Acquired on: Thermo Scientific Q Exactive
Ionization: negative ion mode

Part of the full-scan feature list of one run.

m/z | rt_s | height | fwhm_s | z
112.090 | 65 | 1.2e5 | 6 | -
115.110 | 66 | 4.8e4 | 6 | -
112.014 | 68 | 9.7e4 | 4 | -
117.004 | 69 | 4.6e4 | 12 | -
112.014 | 74 | 7.1e4 | 7 | -
94.951 | 74 | 5.3e4 | 7 | -
114.936 | 80 | 5.7e4 | 29 | -
117.004 | 90 | 4.2e4 | 35 | -
115.004 | 90 | 8.4e4 | 11 | -
179.038 | 91 | 2.7e5 | 17 | -
88.998 | 96 | 7.2e4 | 12 | -
120.987 | 96 | 4.3e4 | 17 | -
89.052 | 97 | 4.3e4 | 16 | -
179.038 | 112 | 2.8e5 | 9 | -
489.278 | 113 | 2.1e5 | 8 | 1
100.946 | 113 | 7.9e4 | 12 | -
98.949 | 113 | 2.5e5 | 10 | -
433.141 | 113 | 8.9e4 | 8 | 1
473.283 | 115 | 1.5e5 | 8 | 1
217.977 | 115 | 5.1e4 | 8 | -
95.010 | 115 | 4.7e4 | 17 | -
98.956 | 116 | 4.5e4 | 11 | -
187.007 | 117 | 9.5e4 | 8 | -
218.979 | 118 | 1.3e5 | 9 | -
315.137 | 119 | 3.5e5 | 8 | 1
172.991 | 119 | 2.4e5 | 9 | 1
158.987 | 119 | 4.9e4 | 8 | -
283.111 | 120 | 4.8e4 | 9 | -
243.992 | 125 | 9.9e4 | 15 | -
164.035 | 125 | 5.0e4 | 12 | -
186.041 | 128 | 4.3e4 | 9 | -
217.018 | 128 | 3.7e4 | 10 | -
279.160 | 129 | 4.3e4 | 7 | -
239.129 | 129 | 4.2e4 | 9 | -
126.953 | 130 | 1.1e5 | 9 | -
248.080 | 130 | 1.8e5 | 6 | 2
497.168 | 131 | 3.8e4 | 6 | -
82.954 | 133 | 2.0e5 | 8 | -
118.005 | 133 | 4.0e4 | 36 | -
84.951 | 134 | 7.9e4 | 8 | -
769.503 | 134 | 7.0e4 | 6 | 1
203.002 | 134 | 4.1e4 | 7 | -
367.358 | 135 | 1.2e5 | 8 | 1
208.976 | 135 | 4.5e4 | 5 | -
325.312 | 135 | 4.1e4 | 8 | -
365.343 | 135 | 4.0e4 | 7 | -
339.327 | 136 | 9.2e4 | 7 | 1
311.296 | 137 | 4.0e5 | 5 | 1
329.249 | 138 | 8.8e4 | 6 | 1
309.280 | 138 | 8.3e4 | 7 | 1
200.986 | 138 | 6.8e4 | 15 | -
297.280 | 138 | 1.2e5 | 6 | 1
305.249 | 138 | 7.6e4 | 7 | 1
307.264 | 138 | 5.8e4 | 5 | -
284.113 | 138 | 5.2e4 | 4 | -
343.286 | 139 | 2.3e5 | 5 | 1
567.536 | 139 | 8.5e4 | 4 | 1
168.067 | 139 | 8.3e4 | 9 | -
329.270 | 139 | 8.0e4 | 5 | -
257.239 | 139 | 2.1e5 | 5 | -
143.991 | 139 | 6.1e4 | 33 | -
255.362 | 140 | 3.0e5 | 5 | -
267.233 | 140 | 9.7e4 | 7 | 1
150.056 | 140 | 9.0e4 | 12 | -
379.252 | 140 | 8.8e4 | 5 | -
357.938 | 140 | 7.0e4 | 12 | -
278.001 | 140 | 5.4e4 | 20 | -
124.984 | 140 | 4.8e4 | 15 | -
451.151 | 140 | 3.9e4 | 7 | -
343.899 | 140 | 3.7e4 | 15 | -
339.927 | 141 | 1.3e5 | 15 | -
539.505 | 141 | 1.1e5 | 4 | 1
177.997 | 141 | 9.0e4 | 6 | -
138.056 | 141 | 8.2e4 | 8 | -
88.998 | 141 | 3.8e4 | 27 | -
315.254 | 141 | 3.9e5 | 5 | 1
283.417 | 141 | 3.3e5 | 6 | -
915.599 | 141 | 1.3e5 | 7 | 1
351.221 | 141 | 8.6e4 | 5 | -
301.239 | 141 | 8.0e4 | 5 | -
511.473 | 141 | 7.3e4 | 4 | 1
277.217 | 141 | 5.1e4 | 6 | -
221.987 | 141 | 5.1e4 | 6 | -
975.620 | 141 | 5.0e4 | 8 | 1
417.905 | 141 | 4.4e4 | 13 | -
447.135 | 142 | 2.7e5 | 5 | 1
182.046 | 142 | 1.6e5 | 7 | -
254.221 | 142 | 9.2e4 | 5 | -
773.589 | 142 | 8.8e4 | 6 | 1
256.367 | 142 | 8.4e4 | 5 | -
287.612 | 142 | 7.3e4 | 5 | -
271.228 | 142 | 4.7e4 | 16 | -
288.620 | 142 | 3.8e4 | 5 | -
851.771 | 142 | 3.7e4 | 6 | -
529.463 | 142 | 1.7e5 | 8 | 1
163.040 | 142 | 7.1e4 | 7 | -
107.050 | 142 | 6.5e4 | 5 | -
679.318 | 142 | 6.2e4 | 6 | 1
254.031 | 142 | 6.0e4 | 5 | -
823.740 | 142 | 4.7e4 | 5 | 1
239.202 | 142 | 4.1e4 | 10 | -
171.012 | 142 | 3.8e4 | 6 | -
179.038 | 143 | 3.2e5 | 34 | -
613.506 | 143 | 6.2e4 | 7 | 1
94.951 | 143 | 5.0e4 | 15 | -
249.150 | 143 | 4.8e4 | 6 | -
681.297 | 143 | 4.0e4 | 7 | -
703.552 | 143 | 3.8e4 | 7 | -
301.217 | 144 | 2.4e5 | 8 | 1
599.490 | 144 | 1.7e5 | 8 | 1
697.292 | 144 | 8.8e4 | 7 | -
277.181 | 144 | 8.2e4 | 5 | -
698.286 | 144 | 5.7e4 | 7 | 1
313.239 | 144 | 5.3e4 | 6 | -
630.496 | 144 | 3.9e4 | 10 | -
251.013 | 144 | 1.1e5 | 8 | -
214.109 | 144 | 4.6e4 | 6 | -
225.186 | 144 | 3.9e4 | 8 | -
154.015 | 145 | 2.2e5 | 8 | -
149.024 | 145 | 9.7e4 | 10 | -
297.244 | 146 | 3.8e5 | 6 | 1
655.422 | 146 | 2.7e5 | 13 | 1
293.176 | 146 | 2.6e5 | 5 | 1
585.329 | 146 | 9.8e4 | 7 | 1
701.558 | 146 | 8.7e4 | 8 | 1
683.584 | 146 | 8.2e4 | 11 | 1
233.155 | 147 | 3.5e5 | 11 | 1
95.010 | 147 | 4.8e4 | 15 | -
641.537 | 147 | 4.6e4 | 9 | -
253.124 | 147 | 7.6e4 | 4 | -
269.212 | 149 | 3.4e5 | 6 | 1
343.171 | 149 | 1.1e5 | 6 | 1
305.024 | 149 | 8.5e4 | 5 | -
265.181 | 149 | 7.8e4 | 5 | -
94.951 | 149 | 4.3e4 | 8 | -
200.035 | 149 | 3.7e4 | 5 | -
221.082 | 150 | 9.8e4 | 7 | -
396.349 | 150 | 3.1e5 | 5 | 1
188.952 | 150 | 2.4e5 | 5 | -
113.024 | 150 | 2.3e5 | 7 | -
401.088 | 150 | 1.7e5 | 3 | -
299.259 | 150 | 1.6e5 | 6 | 1
164.035 | 150 | 1.4e5 | 5 | -
242.176 | 150 | 1.3e5 | 4 | -
190.949 | 150 | 1.2e5 | 5 | -
107.036 | 150 | 1.1e5 | 2 | -
92.025 | 150 | 1.1e5 | 2 | -
213.015 | 150 | 8.3e4 | 4 | -
373.046 | 150 | 8.3e4 | 6 | -
151.061 | 150 | 7.0e4 | 10 | -
390.240 | 150 | 5.9e4 | 7 | -
118.918 | 150 | 5.3e4 | 5 | -
221.155 | 150 | 5.0e4 | 10 | -
132.923 | 150 | 3.7e4 | 2 | -
443.248 | 151 | 2.6e5 | 8 | -
149.009 | 151 | 1.7e5 | 7 | -
91.022 | 151 | 1.4e5 | 3 | -
297.047 | 151 | 1.2e5 | 5 | -
100.934 | 151 | 1.0e5 | 3 | -
312.299 | 151 | 8.6e4 | 4 | -
255.197 | 151 | 6.6e4 | 3 | -
116.921 | 151 | 6.5e4 | 7 | -
486.228 | 151 | 5.8e4 | 3 | -
538.256 | 151 | 5.7e4 | 3 | -
196.025 | 151 | 5.0e4 | 5 | -
181.992 | 151 | 5.0e4 | 2 | -
706.636 | 151 | 4.4e4 | 8 | -
367.213 | 151 | 3.0e5 | 5 | -
314.078 | 151 | 1.7e5 | 3 | -
421.309 | 151 | 1.5e5 | 6 | -
613.541 | 151 | 1.4e5 | 3 | -
468.247 | 151 | 1.1e5 | 5 | -
210.932 | 151 | 1.0e5 | 10 | -
641.573 | 151 | 9.8e4 | 3 | -
432.341 | 151 | 9.2e4 | 3 | -
395.244 | 151 | 9.0e4 | 7 | -
487.364 | 151 | 7.8e4 | 3 | -
471.255 | 151 | 7.8e4 | 3 | -
479.338 | 151 | 7.6e4 | 6 | -
299.026 | 151 | 7.1e4 | 3 | -
136.017 | 151 | 6.6e4 | 43 | -
250.003 | 151 | 6.4e4 | 4 | -
473.384 | 152 | 4.1e5 | 6 | -
436.245 | 152 | 3.2e5 | 7 | -
498.274 | 152 | 2.9e5 | 5 | -
501.416 | 152 | 2.3e5 | 6 | -
539.252 | 152 | 2.2e5 | 5 | -
142.917 | 152 | 2.0e5 | 3 | -
374.016 | 152 | 1.9e5 | 5 | -
809.518 | 152 | 1.8e5 | 2 | -
211.134 | 152 | 1.4e5 | 6 | -
433.978 | 152 | 1.3e5 | 4 | -
768.532 | 152 | 1.2e5 | 5 | -
517.202 | 152 | 1.1e5 | 3 | -
497.252 | 152 | 1.0e5 | 2 | -
215.015 | 152 | 1.0e5 | 6 | -
749.499 | 152 | 9.7e4 | 3 | -
133.992 | 152 | 9.4e4 | 3 | -
422.230 | 152 | 9.2e4 | 6 | -
403.049 | 152 | 9.2e4 | 4 | -
309.175 | 152 | 7.7e4 | 31 | -
421.246 | 152 | 6.6e4 | 4 | -
180.038 | 152 | 4.9e4 | 5 | -
402.295 | 152 | 4.3e4 | 4 | -
168.981 | 152 | 4.1e4 | 6 | -
301.166 | 152 | 4.3e5 | 5 | -
361.188 | 152 | 3.7e5 | 4 | -
792.575 | 152 | 3.2e5 | 5 | 1
254.882 | 152 | 2.4e5 | 3 | -
524.270 | 152 | 1.5e5 | 3 | -
515.204 | 152 | 1.4e5 | 3 | -
241.057 | 152 | 1.3e5 | 4 | -
434.556 | 152 | 1.2e5 | 4 | -
225.025 | 152 | 1.2e5 | 7 | -
465.258 | 152 | 1.2e5 | 4 | -
422.303 | 152 | 1.1e5 | 4 | -
725.602 | 152 | 1.0e5 | 3 | -
100.986 | 152 | 9.8e4 | 7 | -
467.256 | 152 | 9.1e4 | 4 | -
104.458 | 152 | 4.9e4 | 8 | -
257.240 | 153 | 3.7e5 | 2 | -
431.337 | 153 | 3.0e5 | 8 | -
467.244 | 153 | 3.0e5 | 6 | -
687.578 | 153 | 3.0e5 | 7 | -
252.884 | 153 | 2.0e5 | 4 | -
269.249 | 153 | 2.0e5 | 9 | -
764.544 | 153 | 1.7e5 | 3 | -
240.063 | 153 | 1.1e5 | 7 | -
130.059 | 153 | 1.1e5 | 9 | -
266.151 | 153 | 1.0e5 | 6 | -
84.009 | 153 | 1.0e5 | 8 | -
403.566 | 153 | 6.9e4 | 5 | -
448.329 | 153 | 6.6e4 | 4 | -
311.296 | 154 | 4.2e5 | 7 | -
457.226 | 154 | 3.0e5 | 8 | -
715.610 | 154 | 2.7e5 | 6 | -
377.274 | 154 | 2.1e5 | 7 | -
184.823 | 154 | 1.8e5 | 3 | -
415.307 | 154 | 1.8e5 | 4 | -
374.476 | 154 | 1.8e5 | 4 | -
224.028 | 154 | 1.6e5 | 4 | -
156.991 | 154 | 1.1e5 | 4 | -
96.960 | 154 | 3.4e5 | 4 | -
405.313 | 154 | 2.6e5 | 8 | -
722.599 | 154 | 2.3e5 | 5 | -
240.059 | 154 | 2.0e5 | 4 | -
180.827 | 154 | 1.6e5 | 6 | -
747.600 | 154 | 1.4e5 | 6 | -
249.052 | 154 | 5.3e4 | 4 | -
373.260 | 155 | 4.3e5 | 6 | -
666.536 | 155 | 3.9e5 | 6 | -
724.599 | 155 | 3.5e5 | 5 | -
182.825 | 155 | 3.0e5 | 6 | -
372.275 | 155 | 2.7e5 | 8 | 1
312.172 | 155 | 1.8e5 | 6 | -
185.155 | 155 | 1.7e5 | 3 | -
275.046 | 155 | 1.5e5 | 3 | -
791.553 | 155 | 1.5e5 | 6 | -
94.083 | 155 | 6.0e4 | 6 | -
100.856 | 155 | 6.0e4 | 7 | -
253.145 | 155 | 4.9e4 | 8 | -
285.271 | 155 | 4.3e5 | 9 | -
163.896 | 155 | 3.5e5 | 6 | -
100.737 | 155 | 3.0e5 | 7 | -
165.894 | 155 | 2.8e5 | 5 | -
208.935 | 155 | 2.6e5 | 17 | -
283.114 | 155 | 2.3e5 | 5 | -
669.164 | 155 | 2.2e5 | 4 | -
361.065 | 155 | 1.5e5 | 4 | -
375.508 | 155 | 1.3e5 | 6 | -
689.069 | 155 | 6.5e4 | 7 | -
119.947 | 155 | 5.8e4 | 31 | -
209.155 | 155 | 5.1e4 | 6 | -
220.894 | 155 | 4.3e4 | 6 | -
659.547 | 156 | 3.3e5 | 6 | 1
400.307 | 156 | 2.1e5 | 8 | -
271.228 | 156 | 1.9e5 | 4 | -
97.450 | 156 | 1.4e5 | 7 | -
140.986 | 156 | 1.3e5 | 4 | -
213.186 | 156 | 6.2e4 | 3 | -
459.333 | 156 | 6.1e4 | 10 | -
330.273 | 156 | 2.5e5 | 7 | -
688.582 | 156 | 1.9e5 | 4 | -
214.108 | 156 | 1.5e5 | 6 | -
375.044 | 156 | 1.2e5 | 6 | -
100.869 | 156 | 1.0e5 | 5 | -
126.953 | 156 | 5.2e4 | 11 | -
255.104 | 157 | 2.9e5 | 6 | -
371.281 | 157 | 2.1e5 | 5 | -
333.092 | 157 | 2.0e5 | 6 | -
487.400 | 157 | 1.5e5 | 8 | -
496.239 | 157 | 1.3e5 | 7 | -
122.023 | 157 | 1.1e5 | 3 | -
156.103 | 157 | 5.3e4 | 10 | -
250.003 | 157 | 4.0e4 | 5 | -
297.244 | 158 | 3.7e5 | 7 | -
255.364 | 158 | 3.1e5 | 8 | -
164.035 | 158 | 2.0e5 | 12 | -
443.223 | 158 | 1.7e5 | 7 | -
192.049 | 158 | 1.5e5 | 5 | -
148.952 | 158 | 1.4e5 | 24 | -
449.173 | 158 | 1.2e5 | 4 | -
451.206 | 158 | 1.0e5 | 6 | -
470.243 | 158 | 2.7e5 | 9 | -
511.220 | 158 | 2.6e5 | 10 | -
413.197 | 158 | 2.6e5 | 4 | -
393.269 | 158 | 1.9e5 | 5 | -
461.348 | 158 | 1.8e5 | 5 | -
137.987 | 158 | 1.8e5 | 5 | -
212.129 | 158 | 1.1e5 | 2 | -
430.197 | 158 | 1.1e5 | 7 | -
451.307 | 158 | 9.8e4 | 7 | -
449.258 | 158 | 8.7e4 | 7 | -
403.566 | 158 | 4.1e4 | 5 | -
315.254 | 158 | 4.0e4 | 5 | -
333.229 | 159 | 2.6e5 | 5 | -
347.244 | 159 | 2.1e5 | 7 | -
293.179 | 159 | 1.7e5 | 15 | -
489.171 | 159 | 1.7e5 | 6 | -
453.204 | 159 | 1.4e5 | 5 | -
459.202 | 159 | 1.2e5 | 5 | -
407.256 | 159 | 1.1e5 | 3 | -
512.268 | 159 | 9.5e4 | 3 | -
203.083 | 159 | 9.3e4 | 6 | -
763.521 | 159 | 9.1e4 | 7 | -
361.479 | 159 | 8.1e4 | 3 | -
265.148 | 159 | 4.2e5 | 18 | -
179.038 | 159 | 4.1e5 | 33 | -
145.087 | 159 | 1.4e5 | 7 | -
132.082 | 159 | 1.3e5 | 7 | -
487.173 | 159 | 1.3e5 | 6 | -
279.124 | 159 | 9.4e4 | 6 | -
455.220 | 159 | 7.5e4 | 3 | -
298.247 | 159 | 5.7e4 | 6 | -
95.952 | 159 | 3.8e4 | 5 | -
227.104 | 160 | 1.4e5 | 5 | -
137.024 | 160 | 9.9e4 | 12 | -
185.118 | 160 | 9.2e4 | 16 | -
149.061 | 160 | 9.1e4 | 8 | -
113.061 | 160 | 7.9e4 | 40 | -
248.998 | 160 | 7.8e4 | 5 | -
409.273 | 160 | 6.4e4 | 4 | -
99.045 | 160 | 6.1e4 | 28 | -
237.150 | 160 | 5.8e4 | 4 | -
87.003 | 160 | 5.4e4 | 20 | -
202.051 | 160 | 4.0e5 | 5 | 1
163.076 | 160 | 3.6e5 | 5 | -
421.227 | 160 | 3.0e5 | 14 | -
98.025 | 160 | 1.6e5 | 13 | -
403.270 | 160 | 1.5e5 | 5 | -
126.031 | 160 | 1.4e5 | 52 | -
373.046 | 160 | 9.8e4 | 5 | -
191.108 | 160 | 9.4e4 | 9 | -
266.078 | 160 | 7.6e4 | 12 | -
116.921 | 160 | 7.4e4 | 6 | -
436.291 | 160 | 6.9e4 | 6 | -
204.015 | 160 | 6.9e4 | 5 | -
118.030 | 160 | 6.9e4 | 7 | -
453.222 | 160 | 6.5e4 | 3 | -
389.405 | 160 | 6.4e4 | 3 | -
510.224 | 160 | 6.0e4 | 5 | -
326.111 | 160 | 5.8e4 | 13 | -
417.590 | 161 | 3.5e5 | 3 | -
140.919 | 161 | 2.5e5 | 6 | -
390.537 | 161 | 1.9e5 | 4 | -
100.934 | 161 | 1.1e5 | 5 | -
253.217 | 161 | 9.5e4 | 7 | -
213.150 | 161 | 9.1e4 | 7 | -
144.111 | 161 | 8.4e4 | 10 | -
199.134 | 161 | 8.1e4 | 8 | -
465.105 | 161 | 7.7e4 | 3 | -
183.005 | 161 | 6.4e4 | 111 | -
283.192 | 161 | 5.8e4 | 9 | -
188.952 | 161 | 5.1e4 | 8 | -
303.233 | 161 | 4.9e4 | 10 | -
132.923 | 161 | 4.9e4 | 9 | -
200.986 | 161 | 4.5e4 | 9 | -
169.098 | 161 | 3.2e5 | 2 | -
130.944 | 161 | 2.2e5 | 12 | -
445.200 | 161 | 2.2e5 | 5 | -
159.064 | 161 | 1.2e5 | 8 | -
213.015 | 161 | 8.9e4 | 9 | -
99.926 | 161 | 8.6e4 | 10 | -
118.918 | 161 | 6.9e4 | 9 | -
165.056 | 161 | 6.8e4 | 7 | -
92.034 | 161 | 6.5e4 | 9 | -
166.014 | 161 | 6.3e4 | 10 | -
95.010 | 161 | 6.3e4 | 10 | -
176.072 | 161 | 5.1e4 | 10 | -
127.003 | 161 | 4.5e4 | 6 | -
467.102 | 161 | 4.2e4 | 5 | -
255.010 | 161 | 4.1e4 | 4 | -
309.101 | 162 | 1.1e5 | 5 | -
200.093 | 162 | 8.1e4 | 6 | -
114.936 | 162 | 8.0e4 | 3 | -
156.999 | 162 | 7.3e4 | 62 | -
149.024 | 162 | 7.2e4 | 10 | -
196.025 | 162 | 6.8e4 | 12 | -
181.992 | 162 | 5.7e4 | 7 | -
239.129 | 162 | 5.0e4 | 9 | -
